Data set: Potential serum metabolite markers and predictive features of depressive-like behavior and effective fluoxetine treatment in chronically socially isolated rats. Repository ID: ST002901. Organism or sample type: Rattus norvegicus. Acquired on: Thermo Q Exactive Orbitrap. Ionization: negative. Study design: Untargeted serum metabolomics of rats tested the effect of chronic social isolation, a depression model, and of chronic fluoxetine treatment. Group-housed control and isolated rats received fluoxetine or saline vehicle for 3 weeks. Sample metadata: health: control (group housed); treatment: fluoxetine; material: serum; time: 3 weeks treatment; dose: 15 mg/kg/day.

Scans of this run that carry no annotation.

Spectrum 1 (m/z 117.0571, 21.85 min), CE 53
**>15%** 71.0503; 99.9267; 102.1272; 117.0572

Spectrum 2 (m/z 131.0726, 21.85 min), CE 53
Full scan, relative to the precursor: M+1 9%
**>15%** 60.6940; 75.6527; 82.9877; 85.0665

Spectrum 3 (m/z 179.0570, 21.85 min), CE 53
**>15%** 52.0312; 52.3836; 74.1908; 78.1148; 78.2483; 90.9398

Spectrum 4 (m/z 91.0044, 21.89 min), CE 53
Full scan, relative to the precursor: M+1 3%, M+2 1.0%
**>15%** 50.7802; 69.4872; 72.5696; 85.6695

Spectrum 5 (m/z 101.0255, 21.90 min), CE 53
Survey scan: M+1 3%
**>15%** 57.1381; 86.4800; 91.9744

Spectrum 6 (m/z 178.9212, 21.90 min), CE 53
**>15%** 74.0214; 82.8988; 96.0598; 107.9488

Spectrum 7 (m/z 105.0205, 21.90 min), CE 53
**>15%** 66.0956; 92.0003; 96.0858; 96.0939; 98.0276

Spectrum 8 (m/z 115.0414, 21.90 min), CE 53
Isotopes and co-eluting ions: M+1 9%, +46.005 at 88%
**>15%** 60.9364; 88.1500; 112.6501

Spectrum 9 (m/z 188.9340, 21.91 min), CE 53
**>15%** 50.5559; 53.1229; 53.4015; 74.8231; 90.6289; 93.0563; 144.9610; 152.4993

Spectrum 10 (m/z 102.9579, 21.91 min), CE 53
**>15%** 57.0345; 59.0137; 73.0298; 92.0698

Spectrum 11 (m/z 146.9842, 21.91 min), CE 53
**>15%** 61.9883
**<15%** 61.0632; 89.0254; 112.9501

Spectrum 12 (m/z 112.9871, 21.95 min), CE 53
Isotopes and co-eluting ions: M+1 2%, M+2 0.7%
**>15%** 68.9958
**<15%** 61.9162; 67.3024; 84.6800

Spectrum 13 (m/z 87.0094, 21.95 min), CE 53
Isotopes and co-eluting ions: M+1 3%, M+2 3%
**>15%** 54.7881; 66.1308; 87.0093

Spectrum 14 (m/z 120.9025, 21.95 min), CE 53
**>15%** 83.7946; 106.8520

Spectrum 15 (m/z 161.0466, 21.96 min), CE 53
**>15%** 50.9288; 61.0302; 91.1252; 136.0499

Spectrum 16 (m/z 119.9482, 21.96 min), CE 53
**>15%** 61.9883; 117.5469
**<15%** 53.9878

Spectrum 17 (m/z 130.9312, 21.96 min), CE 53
**>15%** 85.0663; 90.0925; 100.0265; 114.1485

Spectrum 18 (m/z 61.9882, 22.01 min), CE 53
**>15%** 61.9884

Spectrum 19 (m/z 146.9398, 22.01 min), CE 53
**>15%** 61.9883
**<15%** 52.9751; 59.0265; 89.0250; 94.1115; 106.9233

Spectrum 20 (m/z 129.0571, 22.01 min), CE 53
**>15%** 54.3180; 59.1365; 74.9381; 84.9436; 96.4064; 98.2415

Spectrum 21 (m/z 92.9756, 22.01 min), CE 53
**>15%** 50.5715; 55.8926; 89.8533

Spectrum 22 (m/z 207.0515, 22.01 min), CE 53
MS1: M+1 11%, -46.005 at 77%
**>15%** 73.6505; 86.0224; 104.4076; 112.1485; 112.5603; 193.8665

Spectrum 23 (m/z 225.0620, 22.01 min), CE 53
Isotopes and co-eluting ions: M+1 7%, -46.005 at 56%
**>15%** 50.8586; 53.4123; 56.1296; 66.5206; 69.0584; 70.9657; 85.6937; 156.4636

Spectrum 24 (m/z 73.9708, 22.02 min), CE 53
**>15%** 53.1923; 56.9451

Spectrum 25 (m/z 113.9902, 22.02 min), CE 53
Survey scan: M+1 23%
**>15%** 50.6405; 51.5986; 51.6615; 52.6287; 56.4878; 59.3985; 59.8142

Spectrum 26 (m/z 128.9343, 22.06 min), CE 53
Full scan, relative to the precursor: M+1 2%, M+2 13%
**>15%** 84.5509; 84.9437

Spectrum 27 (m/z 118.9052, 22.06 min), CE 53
**>15%** 61.1593; 70.6232; 77.2604; 77.6380; 80.2476; 81.5817; 88.9936; 92.7426; 102.5740; 107.5878

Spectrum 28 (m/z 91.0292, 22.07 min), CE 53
**>15%** 56.4046; 69.9055; 91.0298

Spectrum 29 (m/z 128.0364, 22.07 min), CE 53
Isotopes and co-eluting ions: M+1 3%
**>15%** 82.9466; 94.9643; 101.9000; 117.9269; 128.0369

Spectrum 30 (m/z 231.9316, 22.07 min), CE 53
**>15%** 58.0398; 105.8697; 204.3783

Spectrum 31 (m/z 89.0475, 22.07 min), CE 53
**>15%** 71.0140; 87.0095

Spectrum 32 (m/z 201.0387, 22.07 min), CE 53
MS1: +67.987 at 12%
**>15%** 62.1372; 89.0251; 112.3751; 132.7368; 148.9265; 178.9224; 192.3857

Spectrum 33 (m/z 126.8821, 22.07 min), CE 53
**>15%** 82.3213; 82.9467; 84.0153; 90.5113; 91.1060; 111.3848

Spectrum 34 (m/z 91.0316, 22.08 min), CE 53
**>15%** 53.2507; 57.3295; 85.8746; 91.0294

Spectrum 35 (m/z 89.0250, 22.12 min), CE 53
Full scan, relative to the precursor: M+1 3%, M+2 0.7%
**>15%** 89.0251
**<15%** 71.0139; 87.0094

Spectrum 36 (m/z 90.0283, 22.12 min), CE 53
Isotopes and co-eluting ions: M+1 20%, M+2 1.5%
**>15%** 90.0284
**<15%** 51.5607; 55.9439; 65.4414; 70.4805; 73.4166; 73.4456; 78.5435

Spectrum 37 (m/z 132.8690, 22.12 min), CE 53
**>15%** 132.8691
**<15%** 56.0890; 67.8841; 69.6921; 92.0285; 95.3258; 111.3627

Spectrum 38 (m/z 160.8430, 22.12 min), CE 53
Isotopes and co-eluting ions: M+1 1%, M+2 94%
**>15%** 160.8434
**<15%** 51.4799; 63.2401; 69.8888; 73.1081; 112.2618

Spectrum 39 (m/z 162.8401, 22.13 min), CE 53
**>15%** 162.8404
**<15%** 52.1204; 57.2957; 88.6599; 96.0103; 116.3036; 145.7709

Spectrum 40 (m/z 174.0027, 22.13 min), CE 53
**>15%** 61.9883
**<15%** 52.5341; 52.7821; 53.9025; 62.9116; 63.8005; 70.8076; 72.6688; 76.5181; 101.2883

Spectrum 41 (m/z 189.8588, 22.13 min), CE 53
**>15%** 53.1231; 61.9884; 62.4158; 73.9278; 103.5869; 105.1044; 109.5775

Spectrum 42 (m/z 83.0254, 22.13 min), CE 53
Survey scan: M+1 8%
**>15%** 55.7619; 66.2478; 67.1721; 83.0256

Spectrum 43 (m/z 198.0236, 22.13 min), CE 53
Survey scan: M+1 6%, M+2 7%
**>15%** 52.3570; 54.9115; 61.9881; 63.0057; 63.7420; 64.7904; 69.3115; 88.5413; 177.7577; 194.6401

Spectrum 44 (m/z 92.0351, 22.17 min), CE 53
**>15%** 92.0352
**<15%** 71.8718; 77.7697; 77.8819

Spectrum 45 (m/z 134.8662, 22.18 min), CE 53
**>15%** 134.8667
**<15%** 52.1735; 85.0867; 98.8140; 105.2669; 108.6952; 115.1945

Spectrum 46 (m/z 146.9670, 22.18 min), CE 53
**>15%** 61.9882
**<15%** 53.0446; 87.9261; 89.0250; 91.9748; 102.9496

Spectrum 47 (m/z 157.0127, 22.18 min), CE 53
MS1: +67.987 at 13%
**>15%** 68.7112; 80.6658; 86.6046; 89.0250
**<15%** 50.6741; 114.1211

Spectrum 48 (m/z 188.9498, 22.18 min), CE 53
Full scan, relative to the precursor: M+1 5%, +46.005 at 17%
**>15%** 50.6596; 60.0463; 67.3098; 68.1616; 69.0554; 69.6727; 144.9606

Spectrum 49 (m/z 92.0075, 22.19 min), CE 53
**>15%** 55.9971; 65.6207; 71.7747; 90.0196

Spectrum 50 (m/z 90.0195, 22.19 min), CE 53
**>15%** 52.7707; 62.7230; 74.0932

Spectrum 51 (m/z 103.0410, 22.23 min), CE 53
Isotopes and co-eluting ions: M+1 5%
**>15%** 59.0137; 67.9613; 70.8975; 73.0300; 103.0412

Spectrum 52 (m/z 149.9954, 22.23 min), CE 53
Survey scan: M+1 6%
**>15%** 55.2317; 55.8698; 56.2806; 57.1397; 63.9023; 65.0262; 65.7111; 77.2531; 112.6451; 149.9952

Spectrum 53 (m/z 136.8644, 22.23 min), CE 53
**>15%** 53.6537; 55.7463; 65.3751; 70.9101; 93.0355; 102.5950; 125.6462; 136.8639

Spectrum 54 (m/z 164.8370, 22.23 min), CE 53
**>15%** 50.7257; 52.6580; 54.0211; 54.3241; 54.7744; 55.3557; 96.9693; 164.8373

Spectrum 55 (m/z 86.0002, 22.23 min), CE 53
**>15%** 50.0627; 50.0651; 51.0053; 56.9299; 58.9880; 59.9398; 61.9167; 64.0439; 76.8852; 86.0003

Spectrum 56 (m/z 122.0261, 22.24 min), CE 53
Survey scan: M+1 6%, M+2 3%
**>15%** 54.9670; 60.0398; 94.0310; 122.0259

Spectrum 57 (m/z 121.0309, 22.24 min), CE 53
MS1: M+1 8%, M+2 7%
**>15%** 121.0308
**<15%** 50.8286; 61.7470; 64.3876; 68.1291; 68.7688; 72.5103; 72.6502; 91.9744; 110.2331

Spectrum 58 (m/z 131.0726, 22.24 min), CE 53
**>15%** 78.0550; 85.0664; 111.1194; 131.0726

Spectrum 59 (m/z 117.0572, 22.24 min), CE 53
**>15%** 59.0138; 64.9035; 73.0294; 92.0686; 99.9266; 101.9222; 117.0570

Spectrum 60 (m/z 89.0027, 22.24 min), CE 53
**>15%** 71.0139; 87.0093

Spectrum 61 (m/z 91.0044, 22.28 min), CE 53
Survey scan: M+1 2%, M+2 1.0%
**>15%** 64.3688

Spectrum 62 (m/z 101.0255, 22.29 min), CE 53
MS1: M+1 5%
**>15%** 53.3917; 56.5945; 61.3013; 65.5092; 98.1575; 101.0254

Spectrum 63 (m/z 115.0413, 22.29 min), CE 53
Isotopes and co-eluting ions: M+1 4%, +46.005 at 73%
**>15%** 53.8224; 56.1891; 72.2366; 102.0111; 112.4044

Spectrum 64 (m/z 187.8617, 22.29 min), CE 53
**>15%** 53.9708; 61.9883; 94.1264; 95.0029; 102.0396; 116.9107; 141.8694; 159.8795; 175.8296; 180.1290

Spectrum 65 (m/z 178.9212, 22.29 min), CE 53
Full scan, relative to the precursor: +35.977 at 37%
**>15%** 54.0005; 57.9757; 65.0724; 79.0373; 122.8958

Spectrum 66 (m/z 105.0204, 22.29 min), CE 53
**>15%** 62.2479; 69.6415; 69.8383; 96.0745

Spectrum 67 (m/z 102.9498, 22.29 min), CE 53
**>15%** 59.0136; 70.9714; 73.0297; 89.9161

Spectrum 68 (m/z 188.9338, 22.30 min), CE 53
**>15%** 50.0215; 53.8477; 105.2742; 107.3889; 151.2820

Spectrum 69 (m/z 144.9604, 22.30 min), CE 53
**>15%** 50.7890; 71.3054; 71.3092; 72.5663; 74.8736; 81.8747; 86.5386; 97.4419; 107.8425

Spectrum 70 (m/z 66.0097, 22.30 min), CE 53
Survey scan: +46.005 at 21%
**>15%** 66.0097
**<15%** 54.1680; 59.4514; 61.2903

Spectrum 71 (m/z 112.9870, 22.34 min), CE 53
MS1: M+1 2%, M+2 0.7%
**>15%** 68.9958
**<15%** 65.7078; 74.6257; 112.9874

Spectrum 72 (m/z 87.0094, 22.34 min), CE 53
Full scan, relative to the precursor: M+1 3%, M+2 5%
**>15%** 52.2351; 58.9956; 59.2181; 62.5550; 62.6211; 67.5520; 71.6090; 87.0095

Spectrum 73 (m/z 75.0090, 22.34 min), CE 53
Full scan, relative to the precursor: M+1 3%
**>15%** 75.0090
**<15%** 54.8124; 56.6125; 57.3907; 66.1410

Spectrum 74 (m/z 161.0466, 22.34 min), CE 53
**>15%** 53.3467; 65.8026; 70.2386; 109.9138; 124.0074

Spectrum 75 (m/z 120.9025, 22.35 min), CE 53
**>15%** 50.0268; 50.9872; 60.0558

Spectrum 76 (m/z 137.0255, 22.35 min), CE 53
**>15%** 52.9884; 56.9925; 66.0543; 93.0354

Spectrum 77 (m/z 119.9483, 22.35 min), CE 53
**>15%** 61.9882
**<15%** 54.0525; 56.6875; 60.2457; 69.3345; 70.3362; 80.1851; 84.8542; 87.8555; 95.5621

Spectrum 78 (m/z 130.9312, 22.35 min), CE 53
**>15%** 54.6734; 68.4866; 72.7288; 75.2728; 77.9687; 82.4710; 111.7730

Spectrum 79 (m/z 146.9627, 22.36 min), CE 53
**>15%** 61.9883
**<15%** 87.9259; 89.0252; 95.8720; 102.9501; 124.9003

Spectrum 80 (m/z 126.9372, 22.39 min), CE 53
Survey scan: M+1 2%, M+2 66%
**>15%** 50.8428; 59.1219; 82.9468; 83.8099; 86.7549; 107.5561; 119.8627; 120.4652

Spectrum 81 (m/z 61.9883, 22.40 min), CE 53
**>15%** 61.9883

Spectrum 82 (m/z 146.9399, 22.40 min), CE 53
**>15%** 61.9883
**<15%** 87.9258; 89.0252; 94.0147; 128.1074

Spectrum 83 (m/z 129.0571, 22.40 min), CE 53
**>15%** 50.1095; 52.7083; 55.8593; 84.9437; 126.8299

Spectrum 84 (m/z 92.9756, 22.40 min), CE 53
**>15%** 65.0143; 65.0224; 67.9168

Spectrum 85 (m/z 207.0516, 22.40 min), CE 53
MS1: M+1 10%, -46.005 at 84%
**>15%** 50.4048; 54.3831; 69.2154; 98.3718; 149.1005; 184.2684

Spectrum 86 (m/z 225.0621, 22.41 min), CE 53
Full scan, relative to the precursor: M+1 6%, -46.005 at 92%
**>15%** 57.8986; 69.8904; 73.9546; 81.9611; 138.9942

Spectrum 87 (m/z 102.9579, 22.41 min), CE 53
**>15%** 57.0344; 59.0136; 73.0298; 80.9606

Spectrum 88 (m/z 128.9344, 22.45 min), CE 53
**>15%** 55.8725; 70.3803; 84.9439; 102.3215; 105.1486; 113.2009; 116.3065; 118.1049; 125.5638

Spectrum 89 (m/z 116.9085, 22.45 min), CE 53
**>15%** 71.0508; 73.0296; 99.9269

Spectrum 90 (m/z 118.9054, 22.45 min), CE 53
**>15%** 61.6096; 91.3637; 95.7366

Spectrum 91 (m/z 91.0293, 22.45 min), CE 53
**>15%** 53.0964; 55.4898; 63.2425; 77.6181; 91.0293

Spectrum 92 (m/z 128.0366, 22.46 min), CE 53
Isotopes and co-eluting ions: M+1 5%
**>15%** 60.0798; 62.0575; 99.0478; 128.0369

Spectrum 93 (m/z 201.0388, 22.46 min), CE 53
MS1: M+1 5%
**>15%** 61.0034; 89.0250; 91.9745; 116.1078
**<15%** 58.9035

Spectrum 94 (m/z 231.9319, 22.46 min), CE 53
**>15%** 54.4193; 62.4085; 67.7750; 69.2680; 79.3643; 91.4892; 95.1284; 99.9975; 108.2077; 121.0518

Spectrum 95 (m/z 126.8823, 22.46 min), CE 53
**>15%** 58.7340; 71.7891; 82.9465; 84.5863; 97.0229; 98.1273; 101.1471

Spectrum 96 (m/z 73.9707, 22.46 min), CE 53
**>15%** 52.1381; 52.5072; 58.9711; 60.6589

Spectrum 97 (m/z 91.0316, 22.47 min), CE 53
**>15%** 53.6086; 62.3118; 91.0295

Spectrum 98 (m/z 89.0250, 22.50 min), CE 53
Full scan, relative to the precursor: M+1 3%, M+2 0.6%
**>15%** 89.0251
**<15%** 71.0142; 87.0095

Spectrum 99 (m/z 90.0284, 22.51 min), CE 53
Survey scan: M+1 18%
**>15%** 90.0285
**<15%** 51.5108; 53.8858; 63.2349; 86.5479

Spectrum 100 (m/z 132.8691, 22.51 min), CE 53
**>15%** 132.8691
**<15%** 52.4755; 53.9581; 61.4138; 87.8564; 108.5082
